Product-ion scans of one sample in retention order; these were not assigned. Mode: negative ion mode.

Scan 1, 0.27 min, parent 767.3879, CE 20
peaks <- data.frame(MZ = c(767.3904, 722.3832, 721.3900, 705.3599, 703.3748, 679.3715, 673.3669, 632.3576, 631.3575, 547.2892),
  relInt = c(100, 10, 19, 6, 16, 10, 17, 7, 19, 8))

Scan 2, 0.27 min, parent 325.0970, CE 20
peaks <- data.frame(MZ = c(281.0844, 260.0694, 197.9079, 163.0334, 146.0331, 145.0324, 119.0554, 117.0332),
  relInt = c(6, 15, 6, 11, 28, 100, 7, 14))

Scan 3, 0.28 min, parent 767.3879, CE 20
peaks <- data.frame(MZ = c(767.3867, 722.3807, 721.3912, 704.3705, 703.3384, 680.3723, 679.3624, 673.3583, 631.3558, 477.2520),
  relInt = c(100, 11, 18, 6, 11, 6, 6, 17, 12, 8))

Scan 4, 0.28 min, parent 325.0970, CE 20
peaks <- data.frame(MZ = c(167.0298, 159.9920, 150.0273, 145.0268, 118.0412, 117.0333),
  relInt = c(11, 11, 28, 100, 17, 19))

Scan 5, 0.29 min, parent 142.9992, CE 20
peaks <- data.frame(MZ = c(117.0392),
  relInt = c(100))

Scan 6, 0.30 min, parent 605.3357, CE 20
peaks <- data.frame(MZ = c(484.1307, 363.1515, 361.1827, 296.0969, 265.0759, 245.0746, 223.0531, 205.0488, 161.0305, 152.0026),
  relInt = c(33, 22, 23, 28, 62, 27, 33, 100, 23, 67))

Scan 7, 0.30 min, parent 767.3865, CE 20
peaks <- data.frame(MZ = c(767.3899, 722.4210, 721.3782, 703.3755, 679.3810, 673.3624, 632.3511, 631.3613, 613.3470, 477.2504),
  relInt = c(100, 9, 16, 14, 16, 18, 14, 17, 7, 10))

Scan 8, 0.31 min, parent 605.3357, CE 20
peaks <- data.frame(MZ = c(511.3203, 399.2205, 367.0886, 333.8437, 302.0666, 265.0947, 264.9899, 190.0193),
  relInt = c(20, 25, 31, 19, 100, 19, 29, 21))

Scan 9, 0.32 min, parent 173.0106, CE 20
peaks <- data.frame(MZ = c(132.0190),
  relInt = c(100))

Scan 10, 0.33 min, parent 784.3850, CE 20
peaks <- data.frame(MZ = c(784.3771, 721.3954, 674.3901, 651.4078, 632.3533, 531.2755, 474.9556, 113.0222),
  relInt = c(100, 4, 4, 3, 4, 4, 5, 4))

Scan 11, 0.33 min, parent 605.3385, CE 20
peaks <- data.frame(MZ = c(368.2352, 367.0983, 357.8589, 190.0274),
  relInt = c(100, 18, 72, 16))

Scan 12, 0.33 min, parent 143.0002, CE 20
peaks <- data.frame(MZ = c(117.0296),
  relInt = c(100))

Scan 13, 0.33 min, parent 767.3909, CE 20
peaks <- data.frame(MZ = c(767.3845, 721.4250, 721.3752, 703.3539, 691.3640, 674.3751, 673.3427, 637.9941, 631.3448, 390.3563),
  relInt = c(100, 8, 16, 30, 8, 9, 16, 7, 19, 7))

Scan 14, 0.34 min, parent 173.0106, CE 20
peaks <- data.frame(MZ = c(173.0761),
  relInt = c(100))

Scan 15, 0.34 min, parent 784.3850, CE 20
peaks <- data.frame(MZ = c(784.3748, 626.0119, 587.2960, 339.1013),
  relInt = c(100, 8, 9, 8))

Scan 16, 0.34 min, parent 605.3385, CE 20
peaks <- data.frame(MZ = c(469.2725, 205.0737, 190.0245),
  relInt = c(88, 82, 100))

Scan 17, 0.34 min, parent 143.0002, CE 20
peaks <- data.frame(MZ = c(117.0345),
  relInt = c(100))

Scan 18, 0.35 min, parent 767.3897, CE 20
peaks <- data.frame(MZ = c(767.3879, 721.3983, 721.3647, 703.3821, 676.3802, 673.3977, 662.3705, 631.3480, 614.3349, 477.2508),
  relInt = c(100, 8, 20, 21, 7, 31, 10, 15, 11, 6))

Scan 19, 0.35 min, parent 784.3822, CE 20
peaks <- data.frame(MZ = c(784.3819, 765.3474, 674.5396, 605.9856, 522.7445, 509.2728, 125.0925),
  relInt = c(100, 8, 19, 10, 11, 13, 9))

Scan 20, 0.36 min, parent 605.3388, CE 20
peaks <- data.frame(MZ = c(428.1074, 320.8056, 251.9470, 137.0537),
  relInt = c(63, 67, 100, 60))

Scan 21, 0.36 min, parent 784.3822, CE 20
peaks <- data.frame(MZ = c(675.4633, 675.3705, 610.0359, 518.9237, 414.2318, 321.0917, 316.8109, 253.9301, 231.9660, 179.0523),
  relInt = c(89, 42, 40, 44, 60, 42, 51, 56, 100, 42))

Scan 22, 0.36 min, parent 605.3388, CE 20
peaks <- data.frame(MZ = c(469.2677, 315.1965, 205.0232, 101.0269),
  relInt = c(100, 41, 27, 26))

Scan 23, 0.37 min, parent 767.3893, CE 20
peaks <- data.frame(MZ = c(767.3854, 757.3558, 722.3893, 704.3777, 703.3658, 673.3558, 632.3683, 631.3783, 572.3223, 101.0263),
  relInt = c(100, 26, 20, 20, 16, 30, 12, 28, 9, 11))

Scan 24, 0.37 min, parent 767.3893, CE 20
peaks <- data.frame(MZ = c(767.3809, 721.4093, 704.3578, 703.3557, 673.3672, 578.0487, 553.3007, 519.3163, 198.0877, 101.0248),
  relInt = c(100, 7, 6, 8, 6, 13, 7, 6, 9, 6))

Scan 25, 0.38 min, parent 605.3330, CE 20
peaks <- data.frame(MZ = c(415.8593, 332.1541, 312.4250),
  relInt = c(75, 100, 83))

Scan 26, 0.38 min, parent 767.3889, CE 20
peaks <- data.frame(MZ = c(767.3988, 721.3756, 704.3579, 703.3885, 673.3845, 547.2951, 547.1948, 477.2508, 315.1948, 101.0255),
  relInt = c(100, 38, 28, 28, 26, 25, 17, 41, 22, 18))

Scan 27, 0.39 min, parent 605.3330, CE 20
peaks <- data.frame(MZ = c(341.0858, 223.0715),
  relInt = c(100, 30))

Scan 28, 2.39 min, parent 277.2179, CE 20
peaks <- data.frame(MZ = c(252.0348, 243.8300, 238.1736, 188.1609, 122.8726),
  relInt = c(79, 83, 100, 75, 75))

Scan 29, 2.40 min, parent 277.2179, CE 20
peaks <- data.frame(MZ = c(119.9026),
  relInt = c(100))

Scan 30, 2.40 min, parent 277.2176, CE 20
peaks <- data.frame(MZ = c(266.1445, 207.8686, 171.8300, 157.0281),
  relInt = c(27, 100, 58, 27))

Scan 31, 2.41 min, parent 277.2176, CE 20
peaks <- data.frame(MZ = c(207.8528, 197.8105, 195.8191),
  relInt = c(100, 71, 74))

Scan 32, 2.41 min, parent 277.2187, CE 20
peaks <- data.frame(MZ = c(277.2208, 220.8789, 207.8758, 158.9063, 100.9359),
  relInt = c(85, 100, 44, 34, 38))

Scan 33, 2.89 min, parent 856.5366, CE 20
peaks <- data.frame(MZ = c(824.5306, 823.5387, 822.5340, 365.2674, 348.2636, 347.2580, 347.2241, 329.2604, 278.2244, 277.2198),
  relInt = c(23, 68, 100, 10, 37, 74, 15, 6, 13, 56))

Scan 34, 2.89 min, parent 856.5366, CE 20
peaks <- data.frame(MZ = c(856.5259, 824.5422, 823.5376, 822.5296, 365.2673, 348.2680, 347.2610, 278.2189, 277.2168, 143.1076),
  relInt = c(11, 11, 37, 100, 17, 14, 65, 7, 52, 8))

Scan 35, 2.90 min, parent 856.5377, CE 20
peaks <- data.frame(MZ = c(856.5295, 824.5487, 823.5449, 822.5373, 562.3266, 365.2678, 348.2596, 347.2597, 277.2186, 196.0432),
  relInt = c(11, 16, 55, 100, 6, 20, 14, 55, 55, 6))

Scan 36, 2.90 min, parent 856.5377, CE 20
peaks <- data.frame(MZ = c(856.5261, 824.5436, 823.6469, 823.5284, 822.5300, 365.2737, 348.2650, 347.2592, 277.2191),
  relInt = c(5, 8, 5, 45, 100, 9, 8, 74, 32))

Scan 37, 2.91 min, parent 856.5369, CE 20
peaks <- data.frame(MZ = c(856.5394, 824.5230, 823.5369, 822.5347, 365.2724, 349.2594, 348.2677, 347.2614, 278.2210, 277.2184),
  relInt = c(5, 14, 64, 100, 24, 4, 14, 82, 12, 58))

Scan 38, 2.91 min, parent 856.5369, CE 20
peaks <- data.frame(MZ = c(856.5378, 824.5363, 823.5293, 822.5313, 474.2764, 365.2745, 348.2604, 347.2615, 278.2165, 277.2205),
  relInt = c(6, 15, 49, 100, 7, 24, 23, 67, 7, 39))

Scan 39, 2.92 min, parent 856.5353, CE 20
peaks <- data.frame(MZ = c(824.5486, 823.5297, 822.5334, 365.2737, 348.2809, 348.2603, 347.2629, 278.2269, 277.2172, 259.1606),
  relInt = c(7, 53, 100, 27, 5, 8, 68, 12, 47, 7))

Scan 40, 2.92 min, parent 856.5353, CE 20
peaks <- data.frame(MZ = c(856.5450, 825.5056, 824.5345, 823.5332, 822.5346, 365.2726, 348.2609, 347.2611, 278.2184, 277.2168),
  relInt = c(4, 4, 14, 60, 100, 16, 24, 60, 9, 54))

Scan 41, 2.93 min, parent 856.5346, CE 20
peaks <- data.frame(MZ = c(824.5361, 823.5375, 822.5260, 793.1223, 365.2692, 348.2631, 347.2627, 278.2197, 277.2192, 277.2049),
  relInt = c(8, 45, 100, 8, 21, 16, 57, 6, 27, 9))

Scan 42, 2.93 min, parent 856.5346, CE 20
peaks <- data.frame(MZ = c(824.5425, 823.5334, 823.4896, 822.6899, 822.5305, 359.0483, 348.2611, 347.2607, 278.2379, 277.2191),
  relInt = c(22, 52, 15, 6, 100, 7, 20, 48, 6, 48))

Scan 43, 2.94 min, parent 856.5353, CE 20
peaks <- data.frame(MZ = c(856.5359, 823.5208, 822.5325, 474.2701, 366.2715, 365.2747, 348.2657, 347.2582, 278.2178, 277.2198),
  relInt = c(15, 64, 100, 6, 5, 16, 22, 81, 22, 64))

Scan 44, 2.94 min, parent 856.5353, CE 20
peaks <- data.frame(MZ = c(856.5408, 824.5309, 823.5335, 822.5322, 562.3138, 365.2797, 348.2681, 347.2587, 278.2251, 277.2170),
  relInt = c(8, 9, 51, 100, 4, 13, 18, 76, 7, 35))

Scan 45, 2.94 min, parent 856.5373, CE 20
peaks <- data.frame(MZ = c(856.5377, 824.5251, 823.5405, 822.5379, 365.2701, 348.2556, 347.2605, 279.2288, 278.2070, 277.2181),
  relInt = c(12, 22, 45, 100, 10, 9, 84, 6, 12, 48))

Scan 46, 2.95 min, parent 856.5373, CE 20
peaks <- data.frame(MZ = c(824.5333, 823.5296, 822.5288, 675.7892, 365.2665, 348.2693, 347.2590, 278.2235, 277.2188, 251.2430),
  relInt = c(21, 43, 100, 6, 23, 20, 100, 11, 94, 6))

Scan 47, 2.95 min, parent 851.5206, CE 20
peaks <- data.frame(MZ = c(817.5320, 789.4682, 788.5126, 787.4969, 635.5999, 527.2957, 291.1942, 277.2197, 277.2028, 253.0969),
  relInt = c(25, 48, 24, 24, 31, 45, 100, 92, 93, 50))

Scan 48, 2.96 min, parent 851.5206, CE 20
peaks <- data.frame(MZ = c(328.1289, 291.1998, 278.2175, 277.2210, 274.8271, 267.2137, 242.0122, 199.1450, 178.8781, 120.9228),
  relInt = c(29, 100, 29, 54, 32, 22, 44, 36, 53, 24))

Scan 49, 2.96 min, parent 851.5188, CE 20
peaks <- data.frame(MZ = c(789.6749, 788.5141, 527.2872, 509.2898, 425.1146, 309.2032, 292.2041, 291.2001, 277.2164, 253.0944),
  relInt = c(49, 16, 17, 17, 17, 15, 15, 100, 94, 41))

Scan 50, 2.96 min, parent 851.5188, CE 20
peaks <- data.frame(MZ = c(710.4235, 708.3473, 708.2862, 598.2781, 320.2309, 291.2064, 288.9146, 277.2226, 199.1425, 167.0477),
  relInt = c(39, 100, 40, 43, 30, 29, 37, 47, 34, 60))

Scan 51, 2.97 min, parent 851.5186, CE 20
peaks <- data.frame(MZ = c(586.5530, 528.3054, 527.2821, 513.3389, 292.2032, 291.2079, 291.1902, 278.2278, 277.2152, 212.1383),
  relInt = c(11, 21, 30, 20, 30, 38, 37, 12, 100, 15))

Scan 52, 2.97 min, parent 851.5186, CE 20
peaks <- data.frame(MZ = c(799.5457, 788.4551, 509.2879, 309.2069, 309.1890, 279.2257, 278.2028, 259.2103, 195.1368, 178.9296),
  relInt = c(47, 51, 45, 41, 57, 100, 76, 41, 45, 61))

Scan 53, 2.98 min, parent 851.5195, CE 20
peaks <- data.frame(MZ = c(527.2797, 508.6575, 321.0905, 309.1238, 292.1954, 291.1949, 278.2209, 277.2209, 275.1929, 219.1433),
  relInt = c(11, 5, 5, 5, 23, 65, 32, 100, 6, 4))

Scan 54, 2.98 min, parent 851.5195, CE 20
peaks <- data.frame(MZ = c(836.5176, 817.5336, 772.4899, 513.2882, 292.2309, 277.2224, 275.2003),
  relInt = c(86, 22, 39, 40, 47, 100, 22))

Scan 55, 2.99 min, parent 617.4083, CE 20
peaks <- data.frame(MZ = c(397.1978, 116.6693, 104.1130, 102.8472),
  relInt = c(100, 88, 72, 72))

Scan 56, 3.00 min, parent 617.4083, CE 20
peaks <- data.frame(MZ = c(169.0061, 101.0293),
  relInt = c(72, 100))

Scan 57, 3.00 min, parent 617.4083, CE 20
peaks <- data.frame(MZ = c(617.4009, 607.3772, 407.8487, 363.1237, 292.7021),
  relInt = c(100, 28, 31, 73, 38))

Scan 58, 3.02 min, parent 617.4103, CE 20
peaks <- data.frame(MZ = c(225.2255, 161.9974, 156.9028, 101.6736),
  relInt = c(100, 40, 46, 44))

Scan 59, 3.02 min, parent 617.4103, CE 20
peaks <- data.frame(MZ = c(119.9961, 107.1698),
  relInt = c(58, 100))

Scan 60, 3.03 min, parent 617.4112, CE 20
peaks <- data.frame(MZ = c(617.4173, 181.3788),
  relInt = c(100, 92))

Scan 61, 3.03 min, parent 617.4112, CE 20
peaks <- data.frame(MZ = c(401.5695, 295.4185, 195.8107, 105.3072),
  relInt = c(100, 74, 47, 76))

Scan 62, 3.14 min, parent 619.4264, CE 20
peaks <- data.frame(MZ = c(344.1025),
  relInt = c(100))

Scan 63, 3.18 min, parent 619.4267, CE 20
peaks <- data.frame(MZ = c(619.4279, 610.3903, 609.3914, 302.5771),
  relInt = c(55, 100, 61, 79))

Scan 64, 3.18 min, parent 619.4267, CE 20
peaks <- data.frame(MZ = c(118.5236),
  relInt = c(100))

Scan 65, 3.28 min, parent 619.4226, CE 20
peaks <- data.frame(MZ = c(573.4326),
  relInt = c(100))

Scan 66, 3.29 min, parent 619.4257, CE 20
peaks <- data.frame(MZ = c(243.8710),
  relInt = c(100))

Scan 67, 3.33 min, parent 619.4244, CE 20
peaks <- data.frame(MZ = c(368.3493),
  relInt = c(100))

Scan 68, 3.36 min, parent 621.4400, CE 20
peaks <- data.frame(MZ = c(120.2630),
  relInt = c(100))

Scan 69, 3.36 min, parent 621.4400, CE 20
peaks <- data.frame(MZ = c(180.0320),
  relInt = c(100))

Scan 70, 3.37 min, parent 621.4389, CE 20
peaks <- data.frame(MZ = c(621.4560),
  relInt = c(100))

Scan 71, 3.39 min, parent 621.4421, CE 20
peaks <- data.frame(MZ = c(559.4795),
  relInt = c(100))

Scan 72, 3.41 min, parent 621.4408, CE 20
peaks <- data.frame(MZ = c(346.6118),
  relInt = c(100))

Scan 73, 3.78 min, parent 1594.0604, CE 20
peaks <- data.frame(MZ = c(1549.0178, 820.5248, 819.7496, 819.5284, 774.5169, 773.5234, 513.3165, 277.2192),
  relInt = c(6, 18, 4, 100, 10, 16, 11, 51))

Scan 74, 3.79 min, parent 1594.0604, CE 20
peaks <- data.frame(MZ = c(1548.0671, 820.5371, 819.5313, 773.5220, 513.3149, 278.2241, 277.2169),
  relInt = c(4, 42, 100, 20, 23, 6, 36))

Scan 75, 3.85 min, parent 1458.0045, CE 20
peaks <- data.frame(MZ = c(745.5034, 685.4791, 684.4767, 683.4696, 277.2150, 255.2350),
  relInt = c(9, 12, 31, 100, 7, 4))

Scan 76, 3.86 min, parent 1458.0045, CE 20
peaks <- data.frame(MZ = c(719.4909, 684.4752, 683.4612, 277.2107, 255.2272),
  relInt = c(13, 14, 100, 10, 5))

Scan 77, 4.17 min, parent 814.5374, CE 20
peaks <- data.frame(MZ = c(756.5657, 568.5243, 407.3065, 281.2390, 279.2320, 278.2214, 277.2153, 269.2748, 269.2515, 167.0142),
  relInt = c(23, 43, 23, 97, 70, 77, 72, 25, 100, 37))

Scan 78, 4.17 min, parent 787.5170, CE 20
peaks <- data.frame(MZ = c(787.5224, 294.2574, 293.2539, 282.2466, 277.2238, 277.2005),
  relInt = c(68, 24, 23, 19, 100, 18))

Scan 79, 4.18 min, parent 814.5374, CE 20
peaks <- data.frame(MZ = c(814.5397, 755.5452, 754.4044, 742.5560, 463.3023, 408.3292, 277.2288, 277.2149, 269.2581, 255.2395),
  relInt = c(67, 100, 26, 32, 33, 51, 44, 44, 57, 27))

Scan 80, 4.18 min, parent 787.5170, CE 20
peaks <- data.frame(MZ = c(787.5096, 728.5387, 277.2372, 277.2205, 110.9820),
  relInt = c(100, 13, 15, 59, 12))

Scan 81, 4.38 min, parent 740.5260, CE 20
peaks <- data.frame(MZ = c(740.5328, 481.3171, 480.3171, 284.2739, 283.2653, 279.2329, 278.2299, 278.2182, 277.2205, 255.2401),
  relInt = c(52, 5, 7, 7, 46, 16, 7, 17, 100, 7))

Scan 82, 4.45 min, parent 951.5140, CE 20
peaks <- data.frame(MZ = c(951.5153, 906.5093, 905.5096, 627.2112, 626.2036, 556.1912, 555.1910, 554.1832, 541.1707, 540.1696),
  relInt = c(100, 7, 10, 8, 9, 21, 41, 13, 8, 18))

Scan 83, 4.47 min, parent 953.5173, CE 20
peaks <- data.frame(MZ = c(953.5159, 951.5133, 906.5087, 627.2100, 557.1910, 556.1920, 555.1897, 554.1813, 541.1707, 540.1673),
  relInt = c(100, 53, 14, 13, 21, 35, 39, 14, 17, 16))

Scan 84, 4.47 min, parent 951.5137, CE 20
peaks <- data.frame(MZ = c(951.5164, 906.5122, 905.5118, 627.2133, 626.2064, 556.1934, 555.1913, 554.1838, 541.1711, 540.1679),
  relInt = c(100, 7, 9, 9, 8, 18, 37, 13, 7, 17))

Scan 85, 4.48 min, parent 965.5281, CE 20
peaks <- data.frame(MZ = c(965.5336, 906.5275, 627.2053, 626.2112, 556.2020, 555.1882, 554.1845, 541.1655, 540.1702, 497.1848),
  relInt = c(100, 10, 10, 9, 18, 35, 13, 5, 28, 7))

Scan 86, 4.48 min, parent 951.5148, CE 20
peaks <- data.frame(MZ = c(951.5135, 905.5109, 627.2090, 626.2036, 557.1921, 556.1921, 555.1903, 554.1824, 541.1712, 540.1686),
  relInt = c(100, 9, 9, 8, 7, 18, 37, 13, 7, 17))

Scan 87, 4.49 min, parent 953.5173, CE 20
peaks <- data.frame(MZ = c(953.5171, 951.5167, 906.5109, 627.2089, 557.1914, 556.1917, 555.1890, 554.1832, 541.1711, 540.1686),
  relInt = c(100, 53, 13, 12, 21, 36, 40, 14, 18, 16))

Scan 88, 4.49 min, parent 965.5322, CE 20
peaks <- data.frame(MZ = c(965.5317, 906.5191, 905.5135, 627.2117, 557.1882, 556.1918, 555.1912, 554.1855, 541.1769, 540.1706),
  relInt = c(100, 11, 8, 10, 7, 19, 32, 13, 12, 15))

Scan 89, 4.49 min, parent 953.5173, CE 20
peaks <- data.frame(MZ = c(953.5181, 951.5158, 906.5105, 627.2101, 557.1935, 556.1932, 555.1899, 554.1831, 541.1707, 540.1691),
  relInt = c(100, 55, 13, 14, 20, 38, 42, 15, 18, 17))

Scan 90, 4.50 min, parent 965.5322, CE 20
peaks <- data.frame(MZ = c(965.5331, 906.5117, 627.2109, 626.2150, 557.1902, 556.1850, 555.1918, 554.1766, 541.1740, 540.1700),
  relInt = c(100, 8, 6, 5, 6, 14, 41, 18, 7, 12))

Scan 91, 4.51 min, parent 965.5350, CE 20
peaks <- data.frame(MZ = c(965.5337, 906.5121, 627.2004, 557.1959, 556.1912, 555.1865, 554.1815, 541.1693, 540.1703, 497.1854),
  relInt = c(100, 6, 4, 4, 20, 36, 7, 7, 16, 5))

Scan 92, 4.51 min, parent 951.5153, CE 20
peaks <- data.frame(MZ = c(951.5148, 906.5175, 905.5075, 627.2092, 626.2046, 556.1924, 555.1912, 554.1826, 541.1716, 540.1678),
  relInt = c(100, 7, 9, 8, 9, 18, 37, 13, 8, 16))

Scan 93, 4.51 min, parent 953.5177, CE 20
peaks <- data.frame(MZ = c(953.5189, 951.5152, 906.5107, 628.2087, 557.1906, 556.1931, 555.1890, 554.1841, 541.1707, 540.1664),
  relInt = c(100, 53, 11, 11, 22, 38, 41, 14, 17, 16))

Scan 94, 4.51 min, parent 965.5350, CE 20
peaks <- data.frame(MZ = c(965.5311, 906.5059, 905.5187, 626.2151, 557.1978, 556.1913, 555.1931, 554.1898, 541.1738, 540.1689),
  relInt = c(100, 6, 5, 9, 7, 16, 31, 15, 6, 18))

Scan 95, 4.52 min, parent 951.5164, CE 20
peaks <- data.frame(MZ = c(951.5150, 905.5099, 627.2098, 626.2051, 557.1915, 556.1927, 555.1893, 554.1837, 541.1707, 540.1675),
  relInt = c(100, 10, 8, 9, 7, 19, 37, 12, 8, 16))

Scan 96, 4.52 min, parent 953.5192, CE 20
peaks <- data.frame(MZ = c(953.5179, 951.5163, 906.5134, 627.2078, 557.1929, 556.1920, 555.1898, 554.1829, 541.1705, 540.1700),
  relInt = c(100, 57, 11, 12, 22, 42, 42, 14, 16, 17))

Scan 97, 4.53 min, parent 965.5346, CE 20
peaks <- data.frame(MZ = c(965.5295, 905.5191, 628.2128, 626.2156, 557.1853, 556.1915, 555.1925, 554.1865, 541.1584, 540.1481),
  relInt = c(100, 9, 7, 7, 10, 19, 35, 13, 11, 16))

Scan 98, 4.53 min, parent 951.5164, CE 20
peaks <- data.frame(MZ = c(951.5159, 905.5107, 627.2112, 626.2082, 557.1941, 556.1943, 555.1919, 554.1865, 541.1721, 540.1678),
  relInt = c(100, 9, 9, 9, 7, 17, 36, 12, 7, 15))

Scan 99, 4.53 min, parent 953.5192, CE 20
peaks <- data.frame(MZ = c(953.5155, 951.5145, 906.5129, 628.2114, 557.1941, 556.1931, 555.1890, 554.1833, 541.1702, 540.1669),
  relInt = c(100, 52, 12, 12, 22, 38, 42, 15, 16, 16))

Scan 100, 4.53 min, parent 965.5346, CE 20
peaks <- data.frame(MZ = c(965.5265, 906.5133, 905.4814, 627.2237, 626.2130, 556.1985, 555.1885, 554.1816, 541.1616, 540.1787),
  relInt = c(100, 7, 7, 11, 5, 10, 38, 11, 5, 24))

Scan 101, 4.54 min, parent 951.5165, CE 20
peaks <- data.frame(MZ = c(951.5164, 906.5120, 905.5119, 627.2120, 626.2073, 556.1924, 555.1912, 554.1862, 541.1705, 540.1678),
  relInt = c(100, 7, 9, 9, 9, 18, 40, 13, 8, 18))

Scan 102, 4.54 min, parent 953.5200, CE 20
peaks <- data.frame(MZ = c(953.5185, 951.5172, 906.5125, 627.2120, 557.1935, 556.1942, 555.1920, 554.1825, 541.1702, 540.1667),
  relInt = c(100, 52, 13, 11, 19, 40, 39, 15, 14, 18))

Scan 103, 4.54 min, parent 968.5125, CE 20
peaks <- data.frame(MZ = c(968.5042, 907.4974, 781.4063, 769.7382, 558.1609, 557.2222, 556.2025, 555.1959, 552.1890, 542.1766),
  relInt = c(100, 3, 4, 3, 4, 4, 5, 6, 3, 5))

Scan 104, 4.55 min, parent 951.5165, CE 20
peaks <- data.frame(MZ = c(951.5153, 906.5106, 905.5121, 627.2111, 626.2045, 556.1934, 555.1920, 554.1825, 541.1735, 540.1654),
  relInt = c(100, 7, 10, 7, 8, 16, 35, 12, 7, 15))

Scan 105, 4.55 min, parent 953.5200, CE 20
peaks <- data.frame(MZ = c(953.5190, 951.5156, 906.5173, 627.2120, 557.1931, 556.1907, 555.1904, 554.1812, 541.1726, 540.1683),
  relInt = c(100, 54, 13, 12, 19, 39, 42, 14, 13, 14))

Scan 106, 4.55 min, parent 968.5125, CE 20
peaks <- data.frame(MZ = c(968.5050, 966.5615, 966.5002, 906.5474, 628.2226, 571.1987, 557.1877, 556.1946, 553.2021, 542.1760),
  relInt = c(100, 9, 5, 2, 4, 3, 11, 7, 2, 8))

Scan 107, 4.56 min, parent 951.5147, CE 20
peaks <- data.frame(MZ = c(951.5147, 906.5156, 905.5118, 627.2100, 626.2057, 556.1932, 555.1902, 554.1860, 541.1697, 540.1699),
  relInt = c(100, 6, 8, 9, 9, 17, 33, 11, 7, 16))

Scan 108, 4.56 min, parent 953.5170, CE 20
peaks <- data.frame(MZ = c(953.5192, 951.5175, 906.5134, 627.2143, 557.1934, 556.1936, 555.1920, 554.1850, 541.1722, 540.1659),
  relInt = c(100, 49, 13, 13, 17, 35, 36, 14, 14, 18))

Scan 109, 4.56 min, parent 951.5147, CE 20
peaks <- data.frame(MZ = c(951.5138, 905.5107, 627.2128, 626.2070, 557.1937, 556.1935, 555.1920, 554.1812, 541.1705, 540.1690),
  relInt = c(100, 10, 8, 7, 7, 15, 32, 10, 7, 14))

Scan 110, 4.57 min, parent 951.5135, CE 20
peaks <- data.frame(MZ = c(951.5161, 906.5059, 905.5141, 627.2056, 626.2026, 556.1953, 555.1918, 554.1814, 541.1688, 540.1666),
  relInt = c(100, 7, 8, 7, 10, 18, 39, 9, 7, 16))

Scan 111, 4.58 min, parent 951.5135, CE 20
peaks <- data.frame(MZ = c(951.5168, 905.5104, 627.2109, 626.2011, 557.1981, 556.1967, 555.1910, 554.1812, 541.1674, 540.1685),
  relInt = c(100, 8, 8, 8, 7, 16, 27, 12, 10, 19))

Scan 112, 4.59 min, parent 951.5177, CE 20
peaks <- data.frame(MZ = c(951.5188, 906.5058, 905.5226, 628.2083, 627.2061, 626.1962, 556.1844, 555.1897, 541.1664, 540.1653),
  relInt = c(100, 6, 13, 6, 8, 8, 8, 46, 9, 17))

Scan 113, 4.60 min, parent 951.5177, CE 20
peaks <- data.frame(MZ = c(951.5142, 906.5123, 627.2144, 626.2055, 557.1913, 556.1934, 555.1916, 554.1850, 540.1812, 497.1939),
  relInt = c(100, 9, 15, 12, 8, 12, 44, 20, 16, 9))

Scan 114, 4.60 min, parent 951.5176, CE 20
peaks <- data.frame(MZ = c(951.5076, 906.5071, 905.5004, 628.2173, 556.1794, 555.1753, 554.1992, 541.1780, 540.1591, 498.0947),
  relInt = c(100, 11, 24, 8, 27, 50, 14, 10, 22, 8))

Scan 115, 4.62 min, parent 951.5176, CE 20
peaks <- data.frame(MZ = c(951.5105, 907.5048, 905.5305, 627.2103, 626.2015, 557.1901, 556.1923, 555.1777, 554.1703, 540.1674),
  relInt = c(100, 8, 8, 25, 7, 9, 15, 61, 8, 17))

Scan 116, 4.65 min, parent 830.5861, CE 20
peaks <- data.frame(MZ = c(830.5862, 771.5659, 770.5688, 284.2647, 283.2676, 281.2587, 281.2408, 280.2316, 279.2350, 168.0461),
  relInt = c(15, 21, 70, 6, 30, 13, 10, 12, 100, 8))

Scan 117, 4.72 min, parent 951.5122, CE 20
peaks <- data.frame(MZ = c(951.5110, 905.5023, 627.2131, 626.1996, 557.2047, 556.1905, 555.1921, 554.1808, 541.1682, 540.1652),
  relInt = c(100, 8, 11, 8, 7, 22, 56, 13, 9, 19))

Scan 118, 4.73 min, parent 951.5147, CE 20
peaks <- data.frame(MZ = c(951.5142, 905.5027, 627.2109, 626.2036, 557.1919, 556.1973, 555.1888, 554.1800, 541.1694, 540.1692),
  relInt = c(100, 10, 12, 10, 9, 16, 44, 15, 8, 20))

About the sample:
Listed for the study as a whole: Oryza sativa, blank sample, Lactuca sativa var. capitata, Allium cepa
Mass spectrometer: Waters Xevo G2 Q-Tof
This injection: organism: Cucumis sativus; growth med: soil (promix and vermiculite); tissue: leaf, stem; cultivar: Kyoshizuku
Data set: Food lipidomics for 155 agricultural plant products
